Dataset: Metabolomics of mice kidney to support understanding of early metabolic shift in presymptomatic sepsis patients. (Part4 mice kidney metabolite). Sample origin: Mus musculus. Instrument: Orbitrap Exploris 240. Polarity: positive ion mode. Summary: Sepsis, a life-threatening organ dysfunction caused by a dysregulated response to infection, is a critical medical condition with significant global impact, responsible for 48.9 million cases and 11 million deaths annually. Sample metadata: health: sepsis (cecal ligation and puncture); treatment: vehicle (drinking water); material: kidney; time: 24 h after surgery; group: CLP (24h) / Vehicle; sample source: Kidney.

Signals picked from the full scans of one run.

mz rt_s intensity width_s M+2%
460.288 304 6.3e5 3 -
388.256 304 5.2e5 3 -
366.698 304 5.1e5 3 -
310.176 305 2.6e6 9 -
417.246 305 2.0e6 3 3
217.118 305 1.4e6 3 -
319.709 305 5.5e5 3 -
375.235 305 5.3e5 3 -
442.769 305 5.0e5 3 -
502.786 305 4.3e5 3 -
201.123 305 1.0e6 3 -
274.176 305 9.3e5 3 -
345.225 305 8.8e5 3 -
223.118 305 8.5e5 22 -
316.187 305 4.4e5 3 -
388.154 305 3.7e5 3 -
427.266 305 3.6e5 3 -
466.241 306 1.4e6 3 -
225.645 306 4.5e5 3 -
222.079 307 1.7e6 3 -
284.166 307 6.4e5 2 -
269.113 307 6.0e5 3 -
205.053 307 5.1e5 3 -
374.240 307 4.9e5 3 -
359.265 307 4.4e5 3 -
284.099 307 1.2e6 3 -
152.057 307 1.0e6 3 -
331.198 307 6.9e5 3 -
428.287 307 6.4e5 3 -
331.234 307 6.0e5 3 -
306.081 307 3.3e5 3 -
488.235 307 3.3e5 3 -
326.182 307 3.2e5 3 -
420.230 307 3.2e5 3 -
225.121 308 1.1e6 3 -
405.271 308 6.4e5 2 -
284.124 308 6.2e5 3 -
302.135 308 5.7e5 3 -
342.127 308 4.8e5 3 -
471.220 308 4.6e5 3 -
290.171 308 4.1e5 3 -
144.065 308 3.5e5 3 -
508.288 308 3.5e5 3 -
332.182 308 3.5e5 3 -
320.145 308 3.2e5 3 -
484.954 308 3.2e5 3 -
320.170 309 1.2e6 3 -
344.674 309 7.6e5 3 -
430.229 309 4.9e5 3 -
529.309 309 3.6e5 3 -
478.244 309 3.3e5 3 -
280.129 309 1.8e6 3 -
89.060 309 1.2e6 3 -
246.145 309 1.1e6 3 -
241.118 309 7.9e5 3 -
409.219 309 7.8e5 3 -
529.825 309 5.8e5 3 -
387.272 309 5.4e5 3 -
240.134 309 5.3e5 3 -
353.553 309 5.3e5 3 -
349.549 309 5.1e5 3 -
588.310 309 3.8e5 3 -
485.236 309 3.6e5 3 -
173.078 309 3.4e5 3 -
317.218 309 3.2e5 2 -
533.293 310 7.6e5 3 -
296.124 310 5.7e5 3 -
258.145 310 5.2e5 3 -
245.113 310 4.8e5 2 -
265.182 310 3.8e5 3 -
293.113 311 1.3e6 2 -
159.028 311 9.9e5 3 -
275.075 311 2.8e6 3 -
499.288 311 2.2e6 3 -
276.155 311 1.8e6 3 -
298.137 311 1.0e6 3 -
253.093 311 7.5e5 3 -
90.055 311 7.4e5 3 -
473.308 311 7.4e5 3 -
291.049 311 6.9e5 3 -
292.169 311 6.6e5 3 -
460.277 311 4.8e5 3 -
444.261 311 4.6e5 3 -
114.055 311 4.2e5 3 -
467.225 311 4.1e5 3 -
345.213 311 3.8e5 3 -
184.060 311 3.5e5 3 -
253.118 312 1.7e6 3 -
243.183 312 7.4e5 3 -
485.359 312 3.9e5 3 -
668.373 312 3.7e5 3 -
400.201 313 1.3e6 3 -
359.240 313 9.3e5 3 -
289.176 313 8.2e5 3 -
387.272 313 6.1e5 3 -
71.049 313 5.1e5 3 -
444.293 313 3.9e5 3 -
375.188 313 3.9e5 3 -
287.171 313 3.6e5 3 -
556.309 314 2.2e6 3 -
555.253 314 1.2e6 3 -
208.133 314 1.1e6 5 -
373.185 314 9.1e5 3 -
244.191 314 7.8e5 3 -
276.144 314 5.5e5 3 -
262.645 314 5.0e5 3 -
524.283 314 3.9e5 3 -
310.140 314 1.7e6 3 -
486.304 314 1.2e6 3 -
243.655 314 6.2e5 3 -
389.251 314 4.4e5 3 -
644.300 314 3.3e5 3 -
211.105 315 1.6e6 3 -
488.283 315 7.2e5 3 -
331.234 315 4.1e5 3 -
188.092 315 3.3e5 3 -
166.047 316 1.0e6 3 -
152.057 316 9.6e5 3 -
126.055 316 9.2e5 3 -
549.617 316 7.8e5 3 -
288.144 316 7.7e5 5 -
324.192 316 4.0e5 2 -
98.060 316 3.7e5 3 -
424.199 316 3.3e5 3 -
183.113 316 3.3e5 3 -
241.116 316 1.6e6 3 -
201.123 316 9.2e5 3 -
283.129 316 8.1e5 3 -
357.213 316 6.4e5 3 -
553.298 316 6.3e5 3 -
304.151 316 4.5e5 3 -
260.161 317 1.0e6 3 -
334.186 317 6.8e5 3 -
365.222 317 6.6e5 3 -
171.113 317 3.5e5 3 -
282.143 317 3.2e5 3 -
359.240 318 1.0e6 3 -
551.312 318 9.0e5 3 -
283.176 318 7.6e5 3 -
462.270 318 5.5e5 3 -
245.100 318 4.5e5 22 -
538.826 318 4.1e5 3 -
359.553 318 3.9e5 3 -
482.708 318 3.7e5 3 -
253.118 318 2.1e6 3 -
346.197 318 1.0e6 3 -
464.235 318 8.4e5 3 -
578.628 318 5.8e5 3 -
333.192 318 5.6e5 3 -
72.081 319 2.3e6 4 -
132.102 319 2.0e6 3 -
235.111 319 1.9e6 3 -
365.128 319 7.4e5 3 -
201.073 319 7.2e5 3 -
533.236 319 6.3e5 3 -
409.220 319 5.9e5 3 -
387.272 319 5.8e5 3 -
580.350 319 4.6e5 3 -
87.044 319 3.8e5 3 -
239.137 320 1.7e6 3 -
433.302 320 1.6e6 3 -
118.086 320 9.8e5 31 -
402.246 320 6.6e5 3 -
320.175 320 6.1e5 3 -
328.198 320 4.9e5 3 -
245.150 320 4.7e5 3 -
361.245 320 3.9e5 3 -
455.284 320 3.3e5 3 -
192.138 320 8.7e5 5 -
302.196 320 7.0e5 3 -
586.831 320 5.5e5 3 -
277.164 320 4.9e5 3 -
480.282 320 4.6e5 3 -
430.278 320 3.9e5 3 -
332.171 321 2.8e6 5 -
285.083 321 2.2e6 3 -
307.065 321 1.9e6 3 -
345.225 321 1.1e6 3 -
637.355 321 7.3e5 3 -
359.229 321 5.8e5 3 -
451.267 321 5.4e5 3 -
297.108 321 4.6e5 3 -
330.166 321 3.7e5 3 -
323.039 321 3.5e5 3 -
417.198 321 3.5e5 3 -
391.183 321 3.4e5 3 -
434.730 321 3.3e5 3 -
201.123 322 2.0e6 3 -
470.309 322 1.7e6 3 -
416.287 322 7.4e5 3 -
517.977 322 6.8e5 3 -
429.264 322 6.7e5 3 -
186.076 322 6.0e5 3 -
311.124 322 5.2e5 3 -
204.087 322 4.6e5 3 -
226.069 322 4.5e5 3 -
130.086 322 3.8e5 4 -
293.113 322 3.4e5 3 -
534.279 322 1.6e6 3 -
279.134 322 1.4e6 3 -
441.251 322 1.4e6 3 -
391.712 322 1.2e6 3 -
321.706 322 1.1e6 3 -
499.239 322 5.5e5 3 -
556.260 322 4.2e5 3 -
335.703 322 3.8e5 3 -
318.166 322 3.2e5 4 -
212.089 323 2.4e6 3 -
421.193 323 1.5e6 3 -
443.175 323 8.3e5 3 -
115.075 323 8.0e5 3 -
276.180 323 6.4e5 3 -
538.802 323 5.2e5 3 -
424.740 323 5.0e5 3 -
373.220 323 3.6e5 3 -
303.145 324 2.0e6 3 -
331.234 324 1.9e6 3 -
150.055 324 1.3e6 3 -
151.061 324 9.0e5 3 -
81.033 324 6.6e5 3 -
136.062 324 5.4e5 3 -
337.080 324 5.3e5 3 -
183.076 324 5.0e5 3 -
182.081 324 3.9e5 3 -
403.219 324 3.5e5 3 -
424.212 324 1.2e6 3 -
584.297 324 6.8e5 3 -
375.235 324 6.0e5 3 -
459.252 324 4.9e5 3 -
510.939 324 3.9e5 3 -
590.294 324 3.9e5 3 -
633.320 324 3.8e5 3 -
397.172 324 3.1e5 3 -
485.359 325 2.3e6 3 -
285.083 325 1.1e6 3 -
445.770 325 1.1e6 3 -
514.262 325 9.0e5 3 -
307.065 325 8.2e5 3 -
407.229 325 5.8e5 5 -
359.265 325 4.5e5 3 -
411.745 325 3.3e5 3 -
536.244 325 3.2e5 3 -
146.081 326 2.7e6 2 -
326.146 326 4.3e5 2 -
278.117 326 4.3e5 3 -
260.161 326 2.9e6 3 -
467.741 326 1.2e6 3 -
168.063 326 9.1e5 3 -
144.065 326 5.8e5 3 -
583.284 326 5.7e5 3 -
391.896 326 5.0e5 3 -
71.049 326 4.1e5 3 -
292.145 326 3.5e5 3 -
282.143 326 3.4e5 3 -
391.201 327 2.8e6 3 -
235.111 327 7.7e5 3 -
241.118 327 7.6e5 3 -
373.256 327 7.5e5 3 -
456.730 327 5.0e5 3 -
320.097 327 4.6e5 3 -
416.262 327 3.3e5 3 -
147.047 328 1.9e6 3 -
104.053 328 1.7e6 3 -
252.109 328 1.1e6 3 -
318.202 328 4.1e5 4 -
338.171 328 3.3e5 3 -
551.319 328 1.2e6 3 -
281.113 328 1.0e6 3 -
247.129 328 5.3e5 3 -
465.293 328 4.4e5 3 -
361.198 329 1.3e6 3 -
265.195 329 6.0e5 3 -
414.264 330 9.8e5 3 -
501.719 330 7.0e5 3 -
252.159 330 6.3e5 6 -
340.198 330 5.7e5 3 -
401.287 330 3.4e5 3 -
288.192 330 1.5e6 3 -
373.706 330 1.2e6 3 -
289.176 330 1.1e6 3 -
746.402 330 9.0e5 3 -
306.166 330 8.9e5 3 -
310.140 330 6.1e5 3 -
328.148 330 5.8e5 3 -
172.097 330 5.5e5 3 -
274.140 330 5.4e5 3 -
267.098 330 5.1e5 3 -
433.752 330 4.2e5 2 -
133.061 330 3.9e5 3 -
199.144 330 3.8e5 3 -
393.225 330 3.7e5 3 -
331.234 330 3.6e5 3 -
304.175 331 2.4e6 3 -
354.115 331 1.9e6 3 -
219.134 331 1.5e6 3 -
543.799 331 1.1e6 3 -
431.261 331 6.4e5 3 -
290.171 331 4.7e5 5 -
434.280 331 4.4e5 3 -
303.166 331 3.8e5 3 -
157.110 332 2.1e6 3 6
265.079 332 2.1e6 3 -
231.134 332 2.0e6 3 -
574.313 332 1.4e6 3 -
127.050 332 1.3e6 3 -
274.061 332 1.2e6 3 -
156.104 332 9.2e5 3 -
401.185 332 8.5e5 3 -
126.118 332 7.2e5 3 -
137.087 332 7.1e5 3 -
347.266 332 6.9e5 3 -
387.272 332 5.7e5 3 -
474.736 332 4.9e5 3 -
175.134 332 4.0e5 3 -
370.208 332 3.6e5 3 -
531.280 332 3.3e5 3 -
360.214 332 2.4e6 3 -
521.252 332 2.1e6 3 -
104.053 332 1.3e6 3 -
232.154 332 1.0e6 3 -
302.160 332 9.7e5 3 -
276.155 332 7.3e5 3 -
187.108 332 4.6e5 5 -
399.186 332 4.6e5 3 -
298.137 332 4.0e5 3 -
719.422 332 3.3e5 2 -
377.203 333 1.5e6 3 -
251.106 333 1.5e6 3 -
307.709 333 9.8e5 3 -
551.258 333 4.6e5 3 -
215.139 334 2.3e6 7 -
227.139 334 2.1e6 3 -
368.145 334 1.2e6 3 -
209.102 334 1.2e6 3 -
393.169 334 1.1e6 3 -
134.081 334 9.5e5 3 -
171.113 334 6.4e5 3 -
440.248 334 6.3e5 3 -
474.304 334 5.8e5 3 -
231.084 334 4.9e5 3 -
558.214 334 4.6e5 3 -
569.268 334 4.6e5 3 -
389.252 334 4.1e5 3 -
255.132 334 4.0e5 3 -
487.257 334 4.0e5 3 -
163.097 334 3.7e5 3 -
550.163 334 2.3e6 3 -
131.049 334 1.7e6 3 -
385.085 334 1.3e6 3 -
266.011 334 1.2e6 3 8
331.234 334 1.0e6 3 -
103.054 334 8.9e5 3 -
490.215 334 7.5e5 3 -
375.224 334 6.9e5 3 -
347.193 334 5.4e5 3 -
434.240 334 4.8e5 3 -
317.182 334 4.8e5 4 -
421.256 334 4.0e5 3 -
549.154 334 3.9e5 3 -
389.238 334 3.1e5 3 -
210.074 335 2.4e6 3 -
170.081 335 1.2e6 3 -
113.060 335 8.0e5 3 -
246.145 335 7.9e5 4 -
353.171 335 7.5e5 3 -
247.111 335 7.4e5 18 -
142.086 335 4.7e5 3 -
76.039 335 4.5e5 3 -
349.154 335 4.2e5 3 -
538.299 335 3.8e5 3 -
584.288 335 3.3e5 2 -
418.753 336 7.9e5 3 -
271.109 336 5.9e5 3 -
150.058 336 5.2e5 3 -
194.067 336 4.9e5 3 -
436.256 336 4.9e5 3 -
361.208 336 4.3e5 3 -
479.225 336 4.2e5 3 -
361.245 336 3.7e5 3 -
384.772 336 3.6e5 3 -
373.257 336 3.2e5 3 -
643.391 336 1.8e6 3 -
468.257 336 9.2e5 3 -
417.246 336 8.1e5 4 -
429.265 336 6.7e5 2 -
555.307 336 6.6e5 3 -
608.320 336 4.4e5 3 -
322.681 336 4.2e5 3 -
300.217 336 4.1e5 3 -
402.214 336 3.4e5 3 -
542.330 337 1.2e6 3 -
288.192 337 1.1e6 3 -
418.230 337 8.4e5 5 -
345.224 337 3.5e5 3 -
260.161 338 2.2e6 3 -
631.792 338 1.0e6 3 -
416.262 338 6.7e5 3 -
318.166 338 5.3e5 3 -
242.150 338 4.9e5 3 -
409.245 338 4.0e5 5 -
